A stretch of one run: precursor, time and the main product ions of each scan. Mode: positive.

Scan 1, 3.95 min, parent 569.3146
527.4012|8  542.5253|7  567.2955|5  569.3144|100

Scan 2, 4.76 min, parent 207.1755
105.0688|5  120.0795|11  121.0631|9  121.0899|13  122.0739|11  123.0806|16  124.0499|9  133.1006|7  135.0804|11  136.0866|30  137.0930|6  137.8784|7  145.0077|21  163.0180|18  163.1165|9  164.0438|8  164.1233|6  176.9770|6  178.1175|6  181.0250|8  185.0707|9  187.1151|23  189.8166|8  201.1069|7  205.0853|6  205.1288|15  207.1753|100

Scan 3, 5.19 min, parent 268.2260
136.1068|66  145.0192|57  152.1135|75  159.0317|51  185.0833|65  185.1897|81  186.9449|73  190.1674|76  223.1288|56  225.0533|48  226.9780|94  247.1506|49  249.1495|77  249.1880|58  250.2198|95  253.1790|53  266.2163|100

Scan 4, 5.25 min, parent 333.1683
163.1020|4  230.9539|5  237.0338|4  293.0999|3  315.1560|5  331.1536|15  331.2335|9  333.1688|100

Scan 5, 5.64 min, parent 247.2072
106.0608|7  107.0862|6  115.0200|5  128.0284|10  136.0872|11  137.0989|9  149.0946|9  150.1098|6  151.1148|5  157.0796|6  160.0864|9  161.0929|5  163.0209|11  173.1529|5  175.0809|5  177.1222|7  191.1435|5  204.0854|6  212.0361|7  215.1362|7  227.1560|6  245.1464|10  245.2246|5  247.2056|100

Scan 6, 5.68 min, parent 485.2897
158.0862|12  173.0814|11  197.1356|12  203.1389|16  227.1446|39  227.1775|22  233.0809|21  242.1718|14  245.1174|13  254.2038|19  261.1083|22  262.1124|12  295.2480|11  319.2448|22  326.0518|15  327.1364|11  333.1571|12  337.2541|43  338.2634|13  339.2562|12  412.2840|61  413.2749|47  430.2974|35  431.2901|30  447.2521|15  448.3012|43  449.2758|17  449.3135|27  450.3134|27  452.2350|17  466.3177|100  467.3096|31  468.3226|17  470.2904|40  485.2851|23

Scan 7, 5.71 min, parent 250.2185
115.1118|32  121.0344|25  123.0788|33  136.0865|32  150.0987|29  173.1527|75  177.1300|30  193.0916|26  199.0712|28  207.0662|34  207.0984|34  217.0836|81  234.1052|40  235.0945|91  248.2056|100

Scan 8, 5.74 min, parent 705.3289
107.0483|5  149.0601|4  163.1119|9  261.0799|22  262.0843|5  279.0909|49  280.0959|13  297.1017|32  298.1054|5  315.1172|6  333.1659|5  339.0898|5  357.0901|9  375.1023|16  391.2104|5  393.1141|21  413.1523|6  427.1479|6  431.1685|4  449.1747|5  463.1353|4  469.2173|5  483.2062|100  484.2084|28  485.2099|5  502.2113|4  505.1423|12  523.1462|7  541.1644|30  542.1674|5  561.1976|4  579.2197|7  597.2263|27  635.2751|4  653.2913|27  654.2955|9

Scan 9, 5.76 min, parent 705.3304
149.0680|6  163.1140|11  164.1191|5  191.1091|4  219.1375|6  261.0812|39  262.0840|6  279.0905|43  280.0948|4  297.1015|31  298.1041|9  357.0927|8  375.1039|21  376.1153|5  393.1149|17  394.1175|5  431.1619|6  449.1700|7  463.1366|6  467.1633|4  481.1436|5  483.2065|100  484.2093|21  485.2073|8  505.1413|8  505.2345|4  523.1434|7  541.1631|21  542.1677|5  597.2277|14  598.2303|6  635.2808|10  653.2892|39  654.3039|5  691.3863|5  692.3534|5

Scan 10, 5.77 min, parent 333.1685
105.0341|5  107.0478|2  147.0791|14  148.0844|2  149.0638|2  163.1137|7  164.1168|3  175.0804|3  189.0927|5  223.0912|2  226.0688|3  230.0070|3  231.1372|2  233.0111|3  235.0647|2  240.9122|2  247.0941|3  251.2023|2  253.0981|2  255.0414|2  273.0597|2  274.0543|2  277.1077|2  293.0953|4  295.0664|4  296.1958|2  313.0890|2  317.1708|3  327.9805|3  331.1393|4  331.1600|5  331.1855|4  331.2173|3  331.2585|3  333.1687|100

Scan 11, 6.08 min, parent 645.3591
333.1691|100  334.1711|28  335.1841|86  336.1850|19  337.1051|28  337.1891|5  338.1096|4

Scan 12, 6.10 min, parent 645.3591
267.1969|4  297.0850|4  331.1520|5  333.1675|100  334.1702|21  335.1833|87  336.1866|8  337.1058|51  337.1836|5  338.1088|5  339.1193|4  613.3280|4  643.2477|6

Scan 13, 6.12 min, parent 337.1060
133.0674|5  133.0998|3  149.0593|3  157.0564|4  178.9747|3  187.1445|3  213.1238|3  220.1185|5  221.1508|2  224.0880|3  233.1173|3  234.9490|3  249.1506|3  264.1837|3  277.1379|3  277.1931|2  293.1701|8  335.1840|41  335.2923|14  337.1062|100

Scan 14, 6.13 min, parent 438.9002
97.1031|8  107.0464|11  121.0294|15  131.0475|11  145.0313|8  182.0744|8  205.0696|8  217.0662|7  223.0759|40  224.0786|7  233.0750|9  234.0708|14  235.0755|13  235.9541|9  237.1459|8  238.0502|9  245.0807|8  261.1473|11  265.9336|7  278.8448|12  280.8459|11  300.1239|9  301.9923|14  302.9943|7  311.9797|9  312.1387|8  313.9807|16  341.9739|8  353.0717|8  357.9767|10  359.9831|7  409.3167|8  417.2314|9  422.8837|7  436.9050|42  438.8988|100

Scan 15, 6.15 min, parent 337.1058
171.1131|3  261.1201|2  294.1726|3  317.1780|3  317.2485|3  317.2788|2  319.1555|2  335.1254|3  335.1822|23  335.2930|14  335.3603|2  337.1052|100

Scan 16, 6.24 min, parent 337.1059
105.0708|2  145.0688|3  149.0965|2  165.0910|2  210.1405|2  236.2306|2  293.1708|4  300.2482|1  313.1194|2  318.1659|2  327.2317|2  335.1844|6  335.2563|4  335.2953|7  337.1050|100

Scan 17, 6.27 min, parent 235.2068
105.0707|13  109.1056|14  121.0865|13  122.0705|9  123.0798|11  124.0765|10  125.0788|9  126.0907|15  134.1044|16  135.0509|15  135.0818|14  149.0968|22  173.1285|19  206.1958|19  209.1161|22  213.0482|17  217.1197|11  217.1543|11  219.1804|10  220.2047|20  233.1593|11  235.2081|100

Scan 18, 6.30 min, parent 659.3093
127.1028|7  219.1023|6  237.1023|5  275.0616|5  277.1065|6  287.1313|6  293.0667|10  294.0723|8  305.1332|8  306.1659|8  312.1910|9  313.2356|6  315.0968|7  323.1568|6  326.0468|4  330.0933|4  331.1174|4  333.1688|45  334.1719|12  335.1654|6  337.0176|6  349.1407|100  349.1994|13  350.1407|6  350.2608|4  351.1434|13  351.1767|6  357.0583|5  367.1468|28  368.1443|5  372.1903|4  385.1514|17  386.1597|4  504.2099|6  641.3002|8  659.3083|64

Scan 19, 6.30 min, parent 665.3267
199.0714|8  237.1134|8  251.0810|5  271.0862|6  281.0796|7  297.0927|4  299.0866|16  311.0224|5  311.1866|5  315.1051|8  333.0788|6  333.1682|20  334.1709|10  350.1411|14  352.1503|5  353.1677|7  353.2295|5  355.1482|100  356.1531|23  357.1587|6  359.1364|5  359.1839|5  359.2247|5  367.1386|5  371.1673|5  373.1615|5  385.1411|5  477.6716|6  496.1638|7  508.6945|6  511.7022|9  645.3181|24  646.3354|6  656.1597|6  663.2504|10  665.3327|20

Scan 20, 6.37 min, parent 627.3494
127.0537|7  214.2138|7  277.0982|7  286.0529|8  297.0954|6  315.1567|15  315.1918|5  316.1603|5  317.1743|29  318.1770|7  319.1913|10  333.1670|100  334.1727|21  334.2102|7  334.2414|7  335.1765|11  337.1049|48  338.1130|9  476.1386|7

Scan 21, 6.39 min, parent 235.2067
73.0875|12  95.0479|9  108.0846|12  109.0662|11  111.0755|7  122.0935|27  123.0498|13  125.0809|9  126.0927|16  135.0797|18  135.1151|9  136.0887|8  161.1355|10  162.0757|11  165.1435|11  175.0534|11  179.0745|23  179.1112|17  233.1185|18  233.1912|9  235.2061|100

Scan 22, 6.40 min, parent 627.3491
152.0793|9  315.1540|36  316.1647|7  317.1323|5  317.1724|13  318.1781|12  321.2119|7  321.2392|9  331.1436|6  331.1922|6  333.1693|100  334.1729|16  336.2007|8  337.1040|65  338.1078|11  429.2121|7  525.7917|8  527.2542|5  587.8697|7

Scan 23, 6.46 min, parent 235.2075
95.0836|12  107.0841|16  110.0632|18  121.1052|21  122.0941|17  123.0836|26  124.0741|21  125.0851|31  126.0870|37  133.0682|17  134.0936|15  135.0970|25  138.0987|15  139.1017|13  140.1023|16  161.0590|27  168.1425|12  191.1117|18  191.1462|13  192.1730|12  196.0926|17  196.1732|16  206.1909|24  210.1965|19  217.1254|12  218.1377|20  218.1932|13  219.1066|12  220.2067|15  233.0850|31  233.1493|27  233.1889|24  235.2057|100

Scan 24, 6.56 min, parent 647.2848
333.1678|12  334.1748|4  337.1050|100  338.1074|13

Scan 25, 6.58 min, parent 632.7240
149.0615|4  160.0461|5  234.0872|4  274.9910|5  281.0984|7  293.1765|4  299.1148|5  317.1857|4  318.1780|5  323.1387|4  323.2570|3  325.2726|3  333.1627|10  334.1717|4  335.1779|16  336.1852|6  337.1059|100  338.1095|22  339.1105|8  339.1563|14  339.2578|7  340.1884|4  340.2563|5  342.1707|4  353.1611|5  399.2155|5  401.1781|4  483.1882|4  552.7669|4  554.7699|4  613.3291|7  630.3333|4  630.7429|7  632.7178|6

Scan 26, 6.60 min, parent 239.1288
107.0845|38  108.0790|48  109.0557|38  122.0959|26  123.1214|28  124.0777|37  125.0860|32  126.0910|100  135.1149|28  137.1346|22  151.1460|35  155.0726|27  163.0739|26  177.0896|23  179.1413|42  181.0893|23  181.1569|80  183.1086|26  192.1794|25  206.1910|25  207.1890|32  210.1945|25  220.2029|53  221.1211|36  221.2071|48  222.1212|45  223.1896|22  237.1490|49  237.1836|57

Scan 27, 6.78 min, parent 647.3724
149.0626|5  175.0715|5  184.0696|5  254.1653|5  297.1230|6  297.1504|5  323.1569|4  333.1677|24  334.1722|9  335.1367|3  335.1792|10  336.1824|4  337.1061|100  338.1065|16  339.1065|4  352.1581|4  353.2223|3  359.2503|4

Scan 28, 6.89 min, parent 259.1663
121.0888|100  134.0941|58  177.1377|50  197.1882|50  204.1579|51  219.1329|100  231.1863|51  237.1569|56  241.2155|42  243.1760|35  257.1136|46  257.1555|52  257.2623|66

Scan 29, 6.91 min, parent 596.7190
105.0366|8  149.0591|13  184.0767|9  253.1164|8  262.8730|8  264.8731|16  265.9439|9  266.8629|10  276.8483|29  277.8538|8  278.8447|25  280.8452|19  281.2088|8  309.1544|8  313.9809|23  314.9816|10  337.1048|30  338.1115|15  357.9634|7  378.8936|33  380.8936|31  381.9061|10  382.8908|29  392.8847|8  393.8866|7  440.7839|9  458.8099|8  459.8134|24  461.8023|14  463.8023|10  475.7835|10  489.8084|6  513.8044|13  517.7994|14  594.7203|74  596.7162|100

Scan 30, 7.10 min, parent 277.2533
110.0705|5  136.0871|25  137.0936|6  138.0937|6  147.0444|12  149.0951|10  159.1150|5  161.0946|10  180.1375|5  203.1015|7  221.1170|10  229.0846|4  243.0466|7  257.1947|11  261.0867|5  261.2300|10  263.1635|17  275.1604|10  275.2327|8  277.2531|100

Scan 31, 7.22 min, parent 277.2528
112.0763|9  136.0872|11  137.0587|7  147.0454|13  149.0195|6  149.0953|11  161.0980|5  165.0579|7  173.1284|6  183.0820|8  201.0407|7  205.1928|6  221.1152|17  222.1908|6  223.0969|6  225.1102|8  235.1724|6  246.2443|7  250.1792|8  253.2344|9  255.2846|6  258.1541|9  260.1310|7  261.1465|13  261.1966|5  261.2268|8  275.1327|6  275.1649|9  275.1987|9  275.2458|11  277.2550|100

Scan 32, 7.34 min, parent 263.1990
107.0830|20  108.0829|37  109.0975|26  121.0997|30  122.0968|22  123.1169|32  124.0778|58  125.0857|25  126.0917|21  135.0882|27  136.0897|22  136.1082|36  140.0353|27  170.1104|40  174.1363|28  188.1516|27  203.1453|58  205.1204|28  207.1792|45  208.1866|24  218.1966|24  221.1475|36  234.2235|20  235.1307|43  248.2367|58  261.1095|48  261.1381|33  261.1725|20  261.2219|21  263.2006|100

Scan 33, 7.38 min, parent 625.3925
163.0738|14  200.0966|5  225.2054|9  273.1899|8  292.1574|9  315.1908|6  333.1629|17  337.1049|14  341.2144|9  365.1328|8  365.2007|6  366.1419|10  371.2097|12  385.1750|9  396.2684|9  413.2685|10  426.4428|8  570.7372|9  609.3307|13  622.4174|10  625.3896|100

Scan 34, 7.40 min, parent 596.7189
165.0616|9  264.8643|16  266.8647|11  276.8444|10  278.8480|30  280.8430|17  301.1728|9  311.9831|17  312.9826|12  313.9792|14  333.1705|12  337.0970|14  339.2961|11  378.8934|15  380.8931|25  382.8943|9  385.1988|9  387.0067|22  388.9987|36  389.9953|11  436.8867|8  440.9057|11  459.8134|10  461.8129|10  467.9188|11  469.9113|9  471.1524|8  489.7981|8  497.9108|10  499.7869|10  513.9185|16  566.3514|8  593.8772|24  594.7155|34  594.8698|14  596.7225|100

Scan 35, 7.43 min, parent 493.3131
142.0644|6  179.0331|7  184.0770|30  185.0721|5  235.1395|6  243.1236|5  245.1507|4  267.2400|5  279.1956|8  281.2438|5  293.1414|6  347.1919|5  375.1210|8  464.7423|7  493.3142|100

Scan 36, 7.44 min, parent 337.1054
114.0527|5  133.0654|6  138.1006|3  149.0232|5  205.1259|5  209.1541|5  249.1575|7  253.0756|4  258.2340|5  293.1713|5  317.2456|4  335.1235|11  335.1841|14  335.2313|4  335.2857|3  337.1055|100

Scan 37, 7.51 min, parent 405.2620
119.0827|5  126.0248|6  163.0184|11  203.1473|5  211.1698|6  260.9130|7  286.1913|7  293.1383|6  367.1792|7  383.1063|6  383.2820|4  403.2000|8  405.2623|100

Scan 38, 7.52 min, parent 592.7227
99.9915|17  213.9463|18  227.0660|16  261.1505|19  264.8652|28  276.8504|94  278.8504|74  299.1528|12  311.9772|20  312.9845|15  313.9781|26  314.9853|13  315.2242|23  317.2104|26  327.9747|19  329.9747|14  333.1666|24  335.9126|17  365.1347|48  378.8963|35  379.9041|25  380.1191|12  380.8940|37  383.9004|27  386.9955|17  389.8903|15  391.8822|22  393.8955|22  408.9039|14  459.8105|48  461.8175|14  473.7957|32  515.8011|49  516.8025|21  517.8077|21  592.7194|100

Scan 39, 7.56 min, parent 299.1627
91.0659|1  105.0676|2  118.9808|2  141.1224|2  149.1460|1  171.1054|2  177.0881|2  197.1338|1  210.1122|2  213.1632|1  216.0764|1  247.2478|2  255.2135|1  257.1520|4  257.2542|2  265.2599|1  267.1708|1  275.1890|1  277.0776|2  279.2325|1  280.2383|2  282.2853|2  284.1780|1  297.2025|1  299.1624|100

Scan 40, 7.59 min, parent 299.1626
119.0466|4  169.1546|3  173.0943|3  181.0898|4  200.0508|5  203.9741|5  214.1384|4  221.2274|4  228.1132|5  257.1528|9  257.2480|8  258.1619|5  259.1680|3  274.1710|5  280.2304|6  281.2334|5  282.2763|5  287.9197|4  289.0750|4  297.1848|3  297.2366|6  299.1633|100

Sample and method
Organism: Tunicata
Instrument: Bruker Maxis qTOF
Preparation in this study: Tunicate extracts analysed on a Bruker Maxis qTOF mass spectrometer.
Method: Bruker Maxis qTOF
Setting: South Africa marine collection
Material: tunicate extract
Study: South African Tunicate Collection
Repository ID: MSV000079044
